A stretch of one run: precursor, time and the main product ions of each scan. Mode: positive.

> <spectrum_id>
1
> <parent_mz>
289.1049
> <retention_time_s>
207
m/z          Height
84.079       412
109.062      315
129.070      424
131.051      412
142.945      327
161.089      315
162.972      388
171.113      242
175.153      279
180.087      255
183.065      315
187.144      242
190.085      303
195.152      255
203.090      461
209.120      267
211.014      497
213.021      255
213.078      291
222.103      255
230.066      267
230.206      449
231.036      255
231.063      1903
238.066      376
247.081      449
251.218      291
252.131      315
252.159      315
256.093      400
270.054      303
270.175      255
271.155      643
282.998      267
287.187      267
289.104      10000
$$$$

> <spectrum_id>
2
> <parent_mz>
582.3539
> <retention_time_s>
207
m/z          Height
87.040       803
89.058       9438
124.079      1144
131.069      823
133.084      10000
134.090      803
149.059      1566
155.101      1606
177.112      7930
199.125      4900
221.137      3052
232.124      723
243.117      944
243.154      5845
250.093      1144
256.088      703
258.776      1004
261.109      1024
265.163      984
267.156      1707
287.186      763
309.192      1185
327.211      783
337.108      4438
338.110      903
345.205      844
364.941      703
365.122      823
388.083      1305
399.178      864
408.168      763
494.656      923
513.758      723
529.323      884
579.369      803
580.329      1165
$$$$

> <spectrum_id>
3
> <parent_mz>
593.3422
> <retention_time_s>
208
m/z          Height
133.085      595
164.072      322
177.113      810
180.103      303
211.122      950
225.139      799
226.144      311
271.144      344
283.147      640
283.174      407
285.161      1620
307.162      522
343.164      8984
344.172      9688
345.179      2178
346.187      381
349.190      418
468.253      2119
469.253      1228
470.256      340
591.322      932
593.335      10000
$$$$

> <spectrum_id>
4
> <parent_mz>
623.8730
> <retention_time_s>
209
m/z          Height
89.058       3235
133.085      2328
144.075      858
177.087      1127
177.104      1103
181.118      833
210.124      1103
221.123      1226
226.076      833
233.081      1103
285.947      883
298.171      1422
299.139      1103
309.192      883
337.108      858
342.198      858
387.087      1177
393.966      1422
435.232      1005
468.261      1274
470.241      1030
490.156      1299
568.542      858
584.353      1078
593.338      1642
594.326      1103
612.870      1887
613.387      931
614.379      1054
615.371      2133
615.861      2820
617.191      907
621.401      1960
621.890      1471
622.028      10000
623.867      6030
$$$$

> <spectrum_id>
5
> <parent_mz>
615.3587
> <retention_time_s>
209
m/z          Height
87.045       3176
89.057       5918
102.066      2040
133.085      10000
144.076      2742
163.149      1171
176.087      1472
177.112      4717
199.125      1371
215.022      1672
221.142      3979
232.131      3545
243.151      1705
249.147      1104
276.160      1672
289.151      1104
295.704      1338
296.957      1104
298.175      1438
299.103      1305
337.104      2241
338.114      1873
342.189      1104
345.126      1538
368.228      1137
384.061      1338
407.142      1271
407.223      1237
418.223      1271
431.983      1271
569.328      1639
588.545      1237
595.333      1605
612.318      1505
613.350      2207
615.354      3679
$$$$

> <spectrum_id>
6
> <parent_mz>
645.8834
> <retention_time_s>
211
m/z          Height
81.057       949
89.057       3196
133.085      2881
134.090      1076
135.103      1108
144.080      1677
151.038      1425
166.074      1108
175.093      1329
177.105      1234
181.058      1393
185.136      949
225.082      1171
232.133      1013
331.149      1425
332.158      1393
333.143      1140
337.105      10000
351.002      1013
365.128      1646
367.217      949
397.253      1456
419.113      1013
433.262      1425
483.239      1202
491.144      1202
512.288      1013
557.253      1108
634.128      1044
634.898      3164
635.393      3037
637.377      3101
637.875      1298
643.898      1487
644.257      1013
645.877      7944
$$$$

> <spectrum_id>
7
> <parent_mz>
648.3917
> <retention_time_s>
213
m/z          Height
87.040       392
89.059       496
133.084      1569
149.058      489
177.113      733
203.136      311
221.137      333
227.015      378
265.165      474
337.105      10000
338.107      2310
349.202      348
384.740      303
425.229      333
644.900      333
$$$$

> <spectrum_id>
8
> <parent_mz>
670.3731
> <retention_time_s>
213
m/z          Height
101.041      970
129.078      1206
131.037      1088
133.085      3765
151.039      1912
163.068      912
190.116      941
197.113      941
227.125      823
260.171      883
280.110      941
291.170      823
299.022      1177
300.122      853
301.033      1088
315.133      1177
331.090      853
345.177      912
355.058      1500
363.117      1000
387.901      1265
430.337      1088
448.259      883
488.993      883
501.545      1206
511.868      853
530.024      1235
593.224      883
630.068      912
645.852      1530
660.883      1500
667.352      3501
667.860      1912
667.904      4382
668.397      3735
670.373      10000
$$$$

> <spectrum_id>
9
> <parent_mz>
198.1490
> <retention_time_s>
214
m/z          Height
82.072       6574
98.059       4572
99.040       8577
128.071      5145
133.103      8860
143.078      8004
151.076      8004
165.055      6288
175.081      10000
176.010      6288
179.002      6574
180.096      6288
$$$$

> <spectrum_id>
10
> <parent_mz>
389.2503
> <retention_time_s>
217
m/z          Height
86.093       235
95.080       262
96.088       235
125.087      316
145.059      226
155.106      362
161.065      334
162.964      226
177.115      289
193.040      280
207.107      307
209.115      244
215.068      389
217.079      2115
217.117      425
219.089      280
235.093      298
237.999      226
241.192      235
247.088      398
251.093      280
251.128      298
265.101      235
281.109      271
290.117      244
298.072      334
305.153      226
325.172      425
333.115      244
354.241      226
369.171      352
370.110      226
373.202      280
387.183      416
387.231      814
389.250      10000
$$$$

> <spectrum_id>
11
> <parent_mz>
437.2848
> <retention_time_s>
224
m/z          Height
125.094      718
172.077      931
177.110      745
218.065      1064
219.140      905
220.122      905
226.052      931
233.078      665
235.090      1117
236.108      745
237.069      665
247.091      718
251.167      665
252.119      745
259.004      665
260.114      958
261.083      825
293.184      1037
299.174      825
300.084      771
331.106      771
334.147      692
336.143      905
340.107      825
351.247      878
377.235      1543
382.137      692
384.151      718
401.124      851
416.924      771
434.668      718
434.735      1329
435.059      771
435.199      2446
435.235      3352
437.283      10000
$$$$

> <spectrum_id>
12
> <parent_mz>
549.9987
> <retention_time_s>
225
m/z          Height
87.043       796
89.057       545
133.090      880
146.094      573
155.099      978
162.092      545
177.110      1564
181.060      405
186.119      419
189.118      433
196.076      433
211.124      573
217.032      503
221.142      1019
223.174      405
228.907      419
233.076      2151
247.075      517
251.167      615
287.179      433
337.102      10000
338.071      656
338.110      2891
339.114      1033
350.993      447
359.003      503
366.983      601
396.202      517
443.840      503
450.233      489
453.260      629
511.502      517
526.989      419
527.483      796
548.233      503
548.278      656
$$$$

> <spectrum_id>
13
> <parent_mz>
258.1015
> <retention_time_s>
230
m/z          Height
85.097       1278
96.042       1333
105.033      10000
118.095      1166
129.072      1222
133.025      2500
135.082      1222
136.120      1444
149.132      1333
157.990      1222
158.951      2111
160.992      1333
163.074      6499
164.074      8613
167.070      1222
179.003      3279
182.118      1111
186.065      1777
191.059      1055
197.017      2722
197.083      1222
204.037      1333
205.928      1000
213.054      1444
214.918      1111
215.018      2278
216.021      1055
221.113      1777
229.081      1055
238.052      1111
241.166      1055
256.069      2500
256.094      1555
258.100      5332
$$$$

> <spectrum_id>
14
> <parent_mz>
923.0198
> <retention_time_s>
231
m/z          Height
175.987      416
229.924      788
245.935      416
247.933      1488
248.916      337
249.926      408
250.911      858
256.968      337
299.929      307
319.934      474
321.931      1725
339.939      573
341.933      653
342.922      449
431.947      363
433.947      479
451.954      292
453.949      1084
454.940      352
543.961      328
545.954      876
565.965      2026
566.946      350
655.977      288
657.965      303
657.987      339
675.985      322
677.979      3998
678.982      972
789.988      5890
790.984      820
923.012      10000
$$$$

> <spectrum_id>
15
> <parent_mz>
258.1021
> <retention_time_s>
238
m/z          Height
105.031      2081
106.034      465
115.010      169
117.002      392
117.093      373
118.092      290
160.990      1593
163.075      2343
164.079      2037
171.029      252
173.048      397
175.007      324
177.069      329
179.000      2749
180.007      252
191.059      373
193.123      257
197.012      4307
197.081      1869
198.015      242
198.094      300
199.008      252
199.032      179
206.088      1171
209.069      489
210.074      169
214.976      232
215.023      5562
216.026      324
218.073      310
219.016      169
233.027      252
240.132      528
241.131      184
258.100      10000
$$$$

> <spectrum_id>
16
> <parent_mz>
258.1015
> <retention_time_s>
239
m/z          Height
105.032      2573
106.036      479
116.998      269
117.090      811
118.095      147
133.018      242
145.069      850
154.075      283
157.050      331
160.990      1262
163.075      1199
164.078      1465
165.079      230
166.056      173
179.002      2993
180.002      157
191.059      389
197.013      4263
197.084      2729
198.015      414
206.089      2195
207.054      214
207.086      168
209.066      868
215.022      4897
216.027      734
218.069      256
239.128      299
240.131      288
255.052      246
258.102      10000
$$$$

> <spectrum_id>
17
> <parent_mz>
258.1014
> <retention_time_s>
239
m/z          Height
105.032      1847
106.036      249
115.004      153
117.091      202
118.094      262
123.044      134
130.992      132
134.059      134
155.037      134
157.053      141
160.990      859
163.075      1404
164.078      1085
165.079      130
173.044      228
177.076      315
179.001      2668
189.036      149
191.058      686
197.012      2849
197.084      1763
199.004      128
206.087      1487
207.052      188
209.067      773
215.022      4207
216.027      535
217.022      211
233.034      288
240.133      375
258.102      10000
$$$$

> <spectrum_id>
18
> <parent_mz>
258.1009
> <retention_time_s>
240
m/z          Height
84.958       289
97.072       382
105.033      2356
106.036      242
117.091      270
118.094      410
123.047      298
131.001      354
133.060      428
139.069      270
154.075      279
160.990      1350
163.076      1815
164.079      1043
173.044      279
179.000      3044
189.037      372
191.058      559
195.052      354
197.012      2542
197.082      1909
197.239      251
198.016      531
206.092      894
209.064      428
210.070      251
215.022      4292
218.115      316
227.060      270
233.046      298
239.122      354
239.162      298
241.134      372
253.042      270
255.052      316
258.101      10000
$$$$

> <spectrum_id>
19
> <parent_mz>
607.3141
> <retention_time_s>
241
m/z          Height
89.059       1801
133.084      804
209.077      610
215.023      759
225.055      729
229.078      685
247.087      2307
255.087      655
261.113      1755
262.114      1235
269.107      1995
277.066      625
287.116      3110
304.677      997
309.131      818
333.166      1666
335.042      625
337.109      878
351.188      2307
353.233      655
365.137      4270
366.094      655
366.140      6919
367.128      1608
369.199      5059
370.202      833
375.054      580
381.154      625
387.206      10000
388.213      2573
389.209      714
463.225      580
589.298      565
605.308      565
605.353      640
607.317      6519
$$$$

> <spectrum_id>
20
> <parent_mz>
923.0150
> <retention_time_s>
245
m/z          Height
175.987      350
185.949      294
229.920      646
238.954      272
245.937      478
246.918      311
247.932      1420
248.920      485
250.912      473
256.965      320
299.927      311
319.934      539
320.923      314
321.930      1067
339.940      454
341.934      709
342.920      327
433.945      619
453.953      757
454.934      450
523.958      296
545.955      672
563.965      485
565.961      2122
566.949      415
655.974      279
657.967      517
675.976      460
677.975      3910
678.973      835
789.990      5649
790.994      969
807.997      277
923.012      10000
$$$$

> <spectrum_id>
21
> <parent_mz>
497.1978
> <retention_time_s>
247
m/z          Height
117.071      718
131.086      593
139.072      374
175.112      499
234.117      320
257.118      468
259.093      4182
260.099      796
261.109      10000
262.113      959
317.136      382
318.135      328
377.159      811
378.163      538
410.100      304
437.179      827
438.183      452
495.251      460
497.199      6890
$$$$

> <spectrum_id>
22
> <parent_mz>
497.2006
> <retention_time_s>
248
m/z          Height
257.111      319
259.093      10000
260.095      1175
261.108      5610
262.110      405
377.163      347
437.173      526
495.294      347
497.200      2472
$$$$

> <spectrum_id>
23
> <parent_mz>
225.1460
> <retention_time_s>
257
m/z          Height
85.063       851
91.056       536
95.046       694
99.079       1262
105.023      726
121.099      1230
142.056      757
143.111      662
144.062      694
148.971      1041
156.948      599
157.055      1010
165.023      1483
169.020      757
169.044      631
178.123      662
180.081      915
182.955      947
184.985      1010
189.150      694
190.159      726
192.990      851
193.034      757
193.098      2083
193.152      851
197.009      851
198.090      947
202.108      1041
203.124      915
205.066      536
207.139      631
211.105      820
213.085      1230
213.984      1041
225.148      10000
$$$$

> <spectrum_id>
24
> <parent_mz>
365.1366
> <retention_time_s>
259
m/z          Height
79.055       169
81.070       139
93.046       169
125.098      133
143.109      157
145.027      151
150.061      139
163.073      199
164.082      127
165.081      175
167.063      151
172.073      127
199.029      151
209.129      145
210.053      169
215.023      211
222.073      193
229.102      211
231.093      223
243.064      151
243.104      289
255.145      253
260.111      217
283.122      151
285.100      265
313.169      175
314.671      181
317.192      181
341.691      211
345.188      151
347.145      145
349.158      259
350.237      199
363.162      362
363.215      289
365.138      10000
$$$$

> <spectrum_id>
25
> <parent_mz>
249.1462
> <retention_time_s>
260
m/z          Height
93.065       883
111.115      784
155.041      1078
161.133      1013
176.992      883
177.048      817
187.109      719
193.124      719
203.141      1144
206.034      850
215.145      980
249.144      10000
$$$$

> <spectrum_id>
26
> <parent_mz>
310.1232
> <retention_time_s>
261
m/z          Height
82.989       501
100.020      3394
116.016      3027
117.016      420
118.031      5205
166.956      10000
167.960      582
184.967      1494
197.997      316
223.020      2834
254.059      1833
279.079      574
293.213      920
310.125      3247
$$$$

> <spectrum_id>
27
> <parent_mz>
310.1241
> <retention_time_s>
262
m/z          Height
84.043       431
95.047       431
100.021      4458
116.015      5098
118.031      2549
119.027      468
121.100      394
125.102      443
127.120      394
133.099      850
134.921      382
135.114      394
165.125      431
166.956      10000
166.983      468
168.961      370
174.074      406
179.005      493
179.106      554
183.092      505
184.965      1958
197.025      382
211.169      702
223.017      2747
231.139      801
254.062      2340
263.208      493
267.016      382
276.196      419
278.174      382
279.083      1305
293.139      443
293.208      1982
299.124      406
308.185      862
310.124      3115
$$$$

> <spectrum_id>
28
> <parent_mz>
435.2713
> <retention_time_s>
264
m/z          Height
101.072      415
125.091      356
126.057      444
136.930      770
153.826      578
155.103      356
163.111      356
169.088      504
212.092      474
213.072      415
215.027      415
223.135      385
227.099      459
233.082      578
254.927      563
257.223      356
258.075      430
258.850      385
269.912      370
275.217      459
277.140      400
291.199      400
294.128      593
302.102      548
311.054      400
311.121      518
317.036      444
350.127      489
364.118      415
369.076      400
375.214      504
377.230      370
399.257      682
433.216      741
433.256      3303
435.269      10000
$$$$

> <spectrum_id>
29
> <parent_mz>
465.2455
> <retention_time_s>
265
m/z          Height
107.083      843
123.117      843
133.065      1770
136.929      843
147.097      899
149.016      927
149.062      1208
160.996      983
165.073      759
167.109      871
189.097      983
203.015      927
205.042      899
215.018      843
223.089      1039
248.133      759
249.113      899
253.088      815
266.999      759
284.120      871
311.050      1011
378.092      787
381.180      1152
390.980      955
397.183      815
404.263      787
427.299      871
448.175      955
448.315      899
450.204      1096
463.157      1265
463.232      1658
463.262      2219
463.304      1124
463.433      815
465.245      10000
$$$$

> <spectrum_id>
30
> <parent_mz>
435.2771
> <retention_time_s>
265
m/z          Height
95.085       378
105.035      559
133.042      526
150.100      477
164.107      444
179.007      526
206.019      526
209.119      444
227.119      477
233.112      461
235.128      395
251.164      773
269.148      477
271.123      493
275.016      378
286.049      428
287.001      609
287.101      526
289.129      428
293.143      477
300.128      461
312.231      411
315.151      395
335.188      444
341.683      493
377.155      477
390.023      526
391.254      411
392.105      395
392.931      411
409.484      428
416.385      559
418.260      411
433.031      477
433.260      2319
435.272      10000
$$$$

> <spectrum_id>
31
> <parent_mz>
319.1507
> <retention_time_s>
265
m/z          Height
83.084       468
89.059       468
105.031      847
107.039      446
109.059      379
127.075      646
130.046      446
136.924      490
137.095      423
143.092      847
150.063      535
151.150      601
157.122      512
165.088      423
166.080      535
169.012      601
197.105      646
199.061      512
202.102      490
208.038      490
219.037      847
246.104      468
249.069      535
251.082      379
259.093      446
261.082      401
262.184      379
262.224      423
271.141      601
275.989      646
283.190      446
285.100      468
303.208      623
310.153      1002
317.166      779
319.155      10000
$$$$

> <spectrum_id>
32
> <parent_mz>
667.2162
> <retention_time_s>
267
m/z          Height
149.058      348
314.180      326
337.106      7310
338.110      1051
341.122      362
352.922      507
353.099      10000
354.104      2500
385.186      304
455.194      413
504.683      362
$$$$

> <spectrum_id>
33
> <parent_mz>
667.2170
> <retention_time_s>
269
m/z          Height
199.029      419
261.112      329
337.107      4141
338.109      1808
352.139      411
353.038      542
353.099      10000
353.231      411
354.104      2893
363.172      362
393.176      362
429.266      304
447.202      304
664.367      304
$$$$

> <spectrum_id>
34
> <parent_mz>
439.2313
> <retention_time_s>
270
m/z          Height
93.028       433
93.067       483
103.038      400
105.067      433
118.919      383
119.991      467
121.105      433
124.075      433
136.997      450
144.087      383
155.101      483
175.072      467
193.182      417
196.092      533
211.092      400
215.017      383
223.097      450
227.089      550
238.883      433
279.196      467
294.157      533
301.670      733
306.942      634
313.108      400
333.054      400
338.116      383
349.241      450
351.191      433
357.260      400
368.052      467
428.183      450
436.266      1250
437.168      533
437.217      417
437.268      1166
439.231      10000
$$$$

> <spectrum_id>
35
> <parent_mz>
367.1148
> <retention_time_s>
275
m/z          Height
133.104      309
145.054      434
149.061      434
209.020      386
223.138      309
233.079      444
331.221      424
347.203      347
365.097      588
365.135      10000
367.118      2189
$$$$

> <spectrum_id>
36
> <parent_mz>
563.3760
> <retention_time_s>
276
m/z          Height
86.097       313
113.062      159
115.075      170
160.077      208
169.061      170
174.035      170
177.067      170
183.118      269
194.053      159
204.142      154
213.114      186
233.071      252
242.115      159
247.091      159
271.034      197
281.178      203
298.116      181
301.071      203
337.106      433
351.209      175
353.099      411
354.104      197
371.146      395
381.197      192
387.222      170
388.041      258
424.870      181
445.227      208
461.281      208
526.201      186
531.333      170
543.398      214
545.272      186
561.314      483
561.349      461
563.375      10000
$$$$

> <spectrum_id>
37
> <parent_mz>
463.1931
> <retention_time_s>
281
m/z          Height
105.032      167
111.077      195
127.115      230
143.084      216
169.052      167
201.155      167
204.146      181
206.022      188
227.131      181
233.079      251
235.083      174
243.084      341
245.136      167
282.134      188
282.969      188
289.899      181
303.003      195
317.098      216
336.145      174
347.113      1927
365.978      167
369.167      362
401.178      334
402.245      174
404.221      264
416.168      244
421.226      181
423.146      167
426.271      167
444.227      181
444.473      167
447.070      216
449.724      188
461.197      306
461.298      501
463.192      10000
$$$$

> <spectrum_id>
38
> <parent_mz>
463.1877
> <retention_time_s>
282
m/z          Height
89.056       254
105.071      245
108.088      309
139.111      273
153.094      254
153.133      481
161.041      263
165.023      273
181.097      318
213.115      309
228.108      300
233.083      254
233.110      327
243.089      309
262.249      263
280.249      254
285.068      309
290.160      245
307.151      481
311.174      336
339.159      263
342.181      254
348.053      245
383.211      445
388.976      236
427.295      245
429.303      300
441.445      327
442.016      245
445.265      309
446.775      463
454.265      254
458.316      345
460.315      309
461.253      1099
463.194      10000
$$$$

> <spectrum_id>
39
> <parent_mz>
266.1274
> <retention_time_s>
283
m/z          Height
89.021       3308
98.061       699
117.022      775
126.007      1002
127.016      1039
140.004      4368
144.981      1002
146.997      1096
154.002      7676
163.007      4651
163.076      945
168.017      832
172.975      945
173.081      2023
181.001      1191
182.035      10000
189.042      756
190.983      1058
191.039      6372
196.062      813
201.044      2419
203.063      983
208.991      1929
210.066      9888
211.070      1323
215.242      945
219.062      2363
237.063      3252
238.098      4348
238.218      699
247.047      1493
247.151      1323
248.158      1134
$$$$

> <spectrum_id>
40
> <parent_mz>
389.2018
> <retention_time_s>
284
m/z          Height
142.947      518
149.029      661
149.060      482
151.109      518
154.004      768
155.071      518
163.007      536
167.032      518
182.033      536
192.045      661
194.123      536
207.055      482
208.994      643
209.212      714
210.066      2964
211.068      554
212.058      518
219.053      1768
222.979      500
223.049      482
238.098      5913
251.147      607
252.030      607
259.005      482
266.070      607
266.127      10000
267.243      589
287.065      482
312.145      500
347.075      875
349.116      571
360.731      696
364.928      554
369.243      679
369.276      518
373.273      822
$$$$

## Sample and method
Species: Homo sapiens
Mass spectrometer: maXis
Preparation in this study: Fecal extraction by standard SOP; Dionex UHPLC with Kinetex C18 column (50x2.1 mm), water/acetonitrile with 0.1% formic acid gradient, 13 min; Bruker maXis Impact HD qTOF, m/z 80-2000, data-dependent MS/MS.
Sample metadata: material: feces
Study: Danone fermentation study
Repository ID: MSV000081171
